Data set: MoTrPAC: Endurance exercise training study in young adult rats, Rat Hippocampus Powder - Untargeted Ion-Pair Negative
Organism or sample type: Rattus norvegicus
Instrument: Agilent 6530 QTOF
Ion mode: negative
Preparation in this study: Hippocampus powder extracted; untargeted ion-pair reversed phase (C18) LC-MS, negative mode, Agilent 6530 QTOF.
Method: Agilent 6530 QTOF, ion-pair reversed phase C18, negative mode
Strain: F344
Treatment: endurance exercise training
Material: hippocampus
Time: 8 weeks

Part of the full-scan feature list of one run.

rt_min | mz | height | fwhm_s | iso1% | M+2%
1.03 | 1040.912 | 1.4e4 | 11 | - | -
1.08 | 479.013 | 1.2e4 | 5 | - | -
1.08 | 494.989 | 8.1e3 | 5 | - | -
1.08 | 463.038 | 7.3e3 | 5 | 32 | -
1.08 | 772.963 | 6.0e3 | 5 | - | -
1.08 | 381.030 | 4.6e3 | 4 | - | -
1.08 | 856.970 | 4.3e3 | 5 | - | -
1.09 | 201.039 | 5.2e3 | 5 | - | -
1.09 | 481.013 | 4.3e3 | 5 | - | -
1.09 | 1050.936 | 4.2e3 | 10 | - | -
1.11 | 614.967 | 1.1e5 | 6 | 16 | 34
1.11 | 598.992 | 8.1e4 | 6 | 15 | 26
1.11 | 630.942 | 8.0e4 | 6 | 18 | 44
1.11 | 908.916 | 6.5e4 | 6 | 24 | 55
1.11 | 990.924 | 6.3e4 | 6 | 28 | 58
1.11 | 532.959 | 5.6e4 | 6 | 17 | 34
1.11 | 924.891 | 2.9e4 | 6 | 26 | 75
1.11 | 352.967 | 1.8e4 | 6 | - | -
1.11 | 305.043 | 1.6e4 | 6 | - | -
1.11 | 842.883 | 1.2e4 | 6 | 20 | 68
1.11 | 896.940 | 9.4e3 | 9 | 23 | -
1.11 | 1130.912 | 6.8e3 | 6 | 75 | -
1.11 | 1162.929 | 4.8e3 | 9 | 70 | -
1.11 | 1196.933 | 4.5e3 | 4 | 60 | -
1.11 | 1016.951 | 4.4e3 | 6 | - | -
1.11 | 1137.917 | 4.4e3 | 10 | - | -
1.11 | 1113.939 | 4.3e3 | 6 | - | -
1.13 | 712.950 | 1.3e5 | 6 | 16 | 35
1.13 | 696.975 | 1.1e5 | 6 | 16 | 32
1.13 | 141.026 | 1.1e5 | 7 | 6 | -
1.13 | 794.958 | 1.1e5 | 6 | 20 | 44
1.13 | 810.933 | 9.6e4 | 6 | 21 | 51
1.13 | 892.941 | 8.2e4 | 6 | 23 | 47
1.13 | 728.925 | 7.2e4 | 6 | 19 | 46
1.13 | 778.983 | 7.0e4 | 6 | 22 | 37
1.13 | 516.984 | 6.6e4 | 6 | 14 | 26
1.13 | 876.966 | 6.3e4 | 6 | 22 | 42
1.13 | 434.976 | 6.2e4 | 6 | 12 | 25
1.13 | 974.949 | 6.1e4 | 6 | 28 | 53
1.13 | 419.001 | 6.1e4 | 6 | 12 | 18
1.13 | 681.000 | 5.8e4 | 6 | 19 | 28
1.13 | 826.908 | 5.0e4 | 6 | 22 | 54
1.13 | 1072.932 | 4.9e4 | 6 | 36 | 63
1.13 | 1006.899 | 4.4e4 | 6 | 27 | 67
1.13 | 1088.907 | 4.3e4 | 6 | 37 | 66
1.13 | 157.001 | 4.0e4 | 6 | - | -
1.13 | 336.992 | 3.9e4 | 6 | 12 | 16
1.13 | 958.974 | 3.7e4 | 6 | 30 | 40
1.13 | 860.991 | 3.7e4 | 6 | 21 | 35
1.13 | 321.017 | 3.7e4 | 6 | - | -
1.13 | 501.009 | 3.6e4 | 6 | 14 | 20
1.13 | 1056.957 | 3.5e4 | 6 | 36 | 53
1.13 | 1170.915 | 3.4e4 | 6 | 45 | 71
1.13 | 1154.939 | 3.1e4 | 6 | 41 | 60
1.13 | 403.026 | 2.8e4 | 6 | 12 | 13
1.13 | 1104.882 | 2.6e4 | 6 | 37 | 77
1.13 | 1186.890 | 2.6e4 | 6 | 48 | 87
1.13 | 646.917 | 2.5e4 | 6 | 16 | 49
1.13 | 450.951 | 2.2e4 | 6 | 16 | 37
1.13 | 1138.964 | 1.9e4 | 6 | 34 | 50
1.13 | 548.934 | 1.9e4 | 6 | 16 | 43
1.13 | 1040.981 | 1.8e4 | 6 | - | -
1.13 | 744.900 | 1.8e4 | 6 | 19 | 52
1.13 | 239.009 | 1.8e4 | 6 | - | -
1.13 | 1022.874 | 1.8e4 | 6 | - | -
1.13 | 223.034 | 1.5e4 | 6 | - | -
1.13 | 1024.874 | 1.2e4 | 6 | 29 | 39
1.13 | 59.018 | 1.1e4 | 11 | - | -
1.13 | 814.932 | 1.0e4 | 6 | 21 | -
1.13 | 1120.858 | 9.8e3 | 6 | - | -
1.13 | 1122.984 | 8.9e3 | 6 | 41 | -
1.13 | 1091.910 | 8.8e3 | 6 | 94 | -
1.13 | 1042.980 | 8.7e3 | 6 | 31 | -
1.13 | 716.949 | 8.6e3 | 6 | 28 | -
1.13 | 765.008 | 8.6e3 | 6 | 27 | -
1.13 | 1122.917 | 8.5e3 | 10 | 45 | -
1.13 | 1010.895 | 8.4e3 | 7 | 26 | -
1.13 | 798.957 | 8.3e3 | 9 | 21 | -
1.13 | 732.923 | 8.0e3 | 9 | - | -
1.13 | 830.907 | 7.8e3 | 6 | - | -
1.13 | 1173.913 | 7.7e3 | 10 | 93 | 35
1.13 | 1122.856 | 7.3e3 | 6 | - | -
1.13 | 1108.885 | 6.7e3 | 6 | 32 | -
1.13 | 940.867 | 6.5e3 | 6 | - | -
1.13 | 1024.928 | 6.4e3 | 6 | - | -
1.13 | 1190.886 | 6.2e3 | 10 | 36 | -
1.13 | 1114.935 | 5.9e3 | 6 | 70 | -
1.13 | 1080.922 | 5.8e3 | 6 | 108 | -
1.13 | 634.942 | 5.7e3 | 9 | - | -
1.13 | 928.889 | 5.5e3 | 7 | - | -
1.13 | 1121.919 | 5.4e3 | 6 | - | -
1.13 | 1048.901 | 5.4e3 | 6 | 59 | -
1.13 | 618.965 | 5.2e3 | 11 | - | -
1.13 | 1157.943 | 5.2e3 | 6 | 95 | 36
1.13 | 254.983 | 5.1e3 | 6 | - | -
1.13 | 700.974 | 5.1e3 | 9 | - | -
1.13 | 1031.930 | 4.9e3 | 6 | 67 | -
1.13 | 962.968 | 4.7e3 | 9 | - | -
1.13 | 1107.008 | 4.7e3 | 6 | - | -
1.13 | 354.967 | 4.6e3 | 6 | - | -
1.13 | 1129.917 | 4.6e3 | 6 | - | -
1.13 | 1164.928 | 4.4e3 | 10 | - | -
1.13 | 1039.921 | 4.4e3 | 7 | - | -
1.13 | 1096.900 | 4.2e3 | 4 | 108 | -
1.13 | 159.000 | 4.1e3 | 5 | - | -
1.14 | 927.023 | 7.2e3 | 8 | 25 | -
1.14 | 585.016 | 6.5e3 | 6 | - | -
1.23 | 214.049 | 1.4e4 | 3 | 4 | -
1.23 | 471.151 | 6.0e3 | 4 | - | -
1.24 | 381.111 | 5.3e4 | 5 | 11 | 7
1.24 | 402.165 | 1.8e4 | 4 | 14 | -
1.24 | 763.226 | 1.4e4 | 4 | - | -
1.26 | 499.052 | 3.9e4 | 5 | 16 | 21
1.26 | 749.081 | 3.8e4 | 4 | 20 | 30
1.26 | 631.138 | 3.8e4 | 4 | - | -
1.26 | 756.153 | 3.6e4 | 4 | - | -
1.26 | 874.094 | 3.6e4 | 4 | - | -
1.26 | 881.166 | 3.4e4 | 4 | - | -
1.26 | 624.066 | 2.9e4 | 4 | - | -
1.26 | 999.109 | 2.7e4 | 4 | - | -
1.26 | 1006.181 | 2.7e4 | 4 | - | -
1.26 | 1131.196 | 2.7e4 | 4 | 46 | -
1.26 | 839.122 | 1.7e4 | 4 | 25 | -
1.26 | 964.136 | 1.6e4 | 4 | - | -
1.26 | 506.123 | 1.6e4 | 4 | - | -
1.26 | 876.093 | 1.5e4 | 4 | - | -
1.26 | 589.093 | 1.4e4 | 4 | 16 | 16
1.26 | 971.208 | 1.0e4 | 4 | - | -
1.26 | 1008.179 | 9.5e3 | 4 | - | -
1.26 | 846.193 | 8.3e3 | 4 | - | -
1.26 | 714.107 | 8.2e3 | 4 | 27 | -
1.26 | 626.062 | 7.8e3 | 4 | - | -
1.26 | 721.180 | 7.2e3 | 5 | - | -
1.26 | 758.152 | 7.2e3 | 4 | - | -
1.26 | 633.136 | 6.3e3 | 4 | - | -
1.27 | 630.121 | 4.0e4 | 4 | - | -
1.27 | 755.135 | 2.9e4 | 4 | - | -
1.27 | 886.204 | 2.7e4 | 3 | - | -
1.27 | 887.220 | 2.3e4 | 4 | - | -
1.27 | 762.207 | 1.6e4 | 6 | - | -
1.27 | 720.161 | 7.2e3 | 3 | - | -
1.27 | 374.037 | 4.8e3 | 4 | - | -
1.29 | 249.022 | 8.9e4 | 5 | 6 | 8
1.29 | 636.176 | 4.2e4 | 4 | - | -
1.29 | 505.106 | 3.8e4 | 4 | - | -
1.29 | 892.259 | 2.8e4 | 4 | 53 | -
1.29 | 637.191 | 2.0e4 | 4 | - | -
1.29 | 761.190 | 1.7e4 | 4 | - | -
1.29 | 767.245 | 1.4e4 | 4 | - | -
1.29 | 768.260 | 1.1e4 | 4 | - | -
1.29 | 380.092 | 1.1e4 | 5 | - | -
1.29 | 1154.399 | 9.5e3 | 3 | 60 | -
1.29 | 1018.288 | 8.9e3 | 3 | - | -
1.29 | 643.247 | 8.7e3 | 5 | 26 | -
1.29 | 1023.328 | 8.6e3 | 6 | 92 | -
1.29 | 1148.343 | 7.5e3 | 6 | - | -
1.29 | 339.064 | 5.9e3 | 6 | - | -
1.29 | 595.147 | 4.9e3 | 4 | - | -
1.31 | 124.008 | 8.0e4 | 9 | - | -
1.31 | 511.161 | 3.0e4 | 5 | 19 | 13
1.31 | 773.300 | 2.6e4 | 5 | 28 | 16
1.31 | 904.369 | 1.9e4 | 5 | - | -
1.31 | 898.314 | 1.7e4 | 4 | 47 | 26
1.31 | 905.384 | 1.6e4 | 5 | 34 | 14
1.31 | 1160.453 | 1.4e4 | 4 | 55 | -
1.31 | 387.163 | 1.0e4 | 6 | - | -
1.31 | 1035.439 | 9.0e3 | 4 | 45 | 24
1.31 | 79.958 | 8.1e3 | 9 | - | -
1.31 | 642.230 | 8.0e3 | 5 | - | -
1.32 | 779.355 | 1.4e5 | 5 | 28 | 11
1.32 | 1172.563 | 6.3e4 | 5 | 53 | 19
1.32 | 648.285 | 3.6e4 | 5 | 32 | 11
1.32 | 386.147 | 3.0e4 | 5 | - | -
1.32 | 517.216 | 2.2e4 | 5 | 29 | 8
1.32 | 1166.507 | 1.3e4 | 4 | 60 | 25
1.32 | 910.425 | 1.2e4 | 5 | 75 | 22
1.32 | 255.077 | 1.2e4 | 5 | - | -
1.34 | 1178.618 | 2.6e4 | 5 | 52 | 19
1.34 | 654.340 | 2.4e4 | 5 | 26 | 8
1.34 | 392.201 | 2.0e4 | 5 | 21 | -
1.34 | 785.410 | 2.0e4 | 5 | 39 | 7
1.34 | 130.063 | 1.6e4 | 6 | - | -
1.34 | 523.271 | 1.2e4 | 5 | 24 | -
1.34 | 88.041 | 1.1e4 | 6 | - | -
1.34 | 261.132 | 1.1e4 | 5 | 14 | -
1.34 | 916.479 | 8.3e3 | 5 | 40 | -
1.34 | 1047.547 | 5.8e3 | 4 | - | -
1.36 | 851.401 | 8.3e3 | 4 | - | -
1.36 | 595.317 | 4.8e3 | 4 | - | -
1.39 | 313.129 | 4.8e3 | 3 | - | -
1.39 | 265.026 | 4.2e3 | 4 | - | -
1.41 | 585.217 | 7.8e3 | 4 | - | -
1.41 | 726.236 | 7.0e3 | 3 | - | -
1.41 | 637.214 | 4.9e3 | 4 | - | -
1.42 | 281.031 | 2.0e4 | 13 | - | -
1.42 | 736.185 | 1.0e4 | 5 | - | -
1.42 | 595.167 | 7.7e3 | 4 | 18 | -
1.42 | 877.203 | 7.7e3 | 5 | 21 | -
1.42 | 919.251 | 4.8e3 | 5 | 26 | -
1.42 | 778.232 | 4.6e3 | 5 | 30 | -
